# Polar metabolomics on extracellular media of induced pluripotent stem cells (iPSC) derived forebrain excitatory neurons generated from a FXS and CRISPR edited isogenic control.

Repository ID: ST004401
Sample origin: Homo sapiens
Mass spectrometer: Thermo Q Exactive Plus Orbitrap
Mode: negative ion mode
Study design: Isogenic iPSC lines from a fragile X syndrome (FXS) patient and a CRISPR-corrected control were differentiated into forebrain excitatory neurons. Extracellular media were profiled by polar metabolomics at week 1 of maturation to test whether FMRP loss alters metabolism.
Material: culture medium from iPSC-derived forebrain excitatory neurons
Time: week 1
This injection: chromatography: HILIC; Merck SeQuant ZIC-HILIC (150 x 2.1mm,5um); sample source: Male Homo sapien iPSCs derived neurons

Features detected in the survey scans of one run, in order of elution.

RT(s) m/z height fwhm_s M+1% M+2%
671 254.856 3.5e4 9 - -
672 74.992 1.2e5 7 - -
672 111.008 8.4e4 9 - -
672 160.062 8.3e4 26 - -
672 176.932 8.1e4 25 - -
672 332.969 8.1e4 6 - -
672 238.891 6.7e4 7 - -
672 107.037 6.4e4 7 - -
672 123.030 6.0e4 9 - -
672 129.018 5.7e4 13 - -
672 140.045 5.7e4 58 - -
672 177.041 5.1e4 45 - -
672 79.029 4.5e4 28 - -
672 76.003 4.4e4 18 - -
672 173.008 4.2e4 9 - -
672 137.054 3.8e4 13 - -
672 201.089 3.5e4 6 - -
672 84.019 3.4e4 26 - -
672 115.050 3.4e4 52 - -
672 153.066 3.4e4 9 - -
672 141.030 3.2e4 13 - -
672 215.057 3.1e4 18 - -
673 158.934 1.2e5 13 - -
673 117.020 1.0e5 20 - -
673 252.915 1.0e5 4 - -
673 136.939 1.0e5 25 - -
673 104.024 6.1e4 20 - -
673 260.873 5.0e4 7 - -
673 224.906 4.7e4 6 - -
673 238.901 4.5e4 6 - -
673 192.910 4.4e4 15 - -
673 216.918 4.3e4 10 - -
673 270.926 4.0e4 4 - -
673 93.045 3.9e4 28 - -
673 133.013 3.8e4 19 - -
673 126.030 3.5e4 10 - -
673 137.940 3.2e4 15 - -
675 116.927 2.2e5 52 - -
675 78.958 2.0e5 16 - -
675 170.996 1.3e5 57 - -
675 325.185 7.6e4 80 - -
675 297.153 3.8e4 25 - -
675 72.008 3.2e4 36 - -
676 265.148 3.2e4 128 - -
678 193.035 9.4e4 44 - -
678 182.046 6.1e4 35 - -
678 158.054 4.5e4 15 - -
678 117.045 4.4e4 25 - -
678 197.083 4.1e4 23 - -
678 220.084 3.8e4 12 - -
678 207.088 3.4e4 25 - -
678 189.089 3.1e4 12 - -
678 121.059 3.0e4 10 - -
678 103.002 3.0e4 34 - -
679 156.056 1.1e5 25 - -
679 169.051 9.4e4 52 - -
679 159.030 9.2e4 25 - -
679 172.051 6.9e4 45 - -
679 190.062 6.2e4 19 - -
679 217.073 6.2e4 23 - -
679 218.068 5.7e4 18 - -
679 146.046 5.1e4 16 - -
679 219.088 4.7e4 19 - -
679 227.105 4.4e4 7 - -
679 172.070 4.2e4 18 - -
679 174.041 4.1e4 23 - -
679 155.065 4.0e4 44 - -
679 189.041 4.0e4 19 - -
679 227.068 3.8e4 10 - -
679 229.073 3.8e4 12 - -
679 226.109 3.6e4 7 - -
679 186.067 3.4e4 31 - -
679 222.078 3.4e4 18 - -
679 234.100 3.4e4 4 - -
679 256.084 3.4e4 6 - -
679 122.054 3.3e4 22 - -
679 188.082 3.2e4 10 - -
679 278.116 3.0e4 12 - -
679 294.111 3.0e4 13 - -
679 259.095 3.0e4 7 - -
679 123.038 2.9e4 9 - -
679 149.082 2.9e4 9 - -
681 121.028 2.1e5 132 - -
681 77.968 3.4e4 42 - -
681 215.068 3.0e4 12 - -
682 176.941 6.2e4 79 - -
682 132.039 4.5e4 32 - -
682 246.100 4.4e4 10 - -
682 211.097 3.7e4 35 - -
682 136.039 3.1e4 28 - -
682 117.927 3.1e4 28 - -
682 110.071 2.9e4 13 - -
682 227.093 2.9e4 19 - -
684 78.958 2.3e5 35 - -
684 162.959 1.1e5 15 - -
684 136.949 4.9e4 77 - -
684 258.892 3.1e4 58 - -
684 200.173 3.0e4 15 - -
685 200.057 9.2e4 29 - -
685 115.029 5.4e4 19 - -
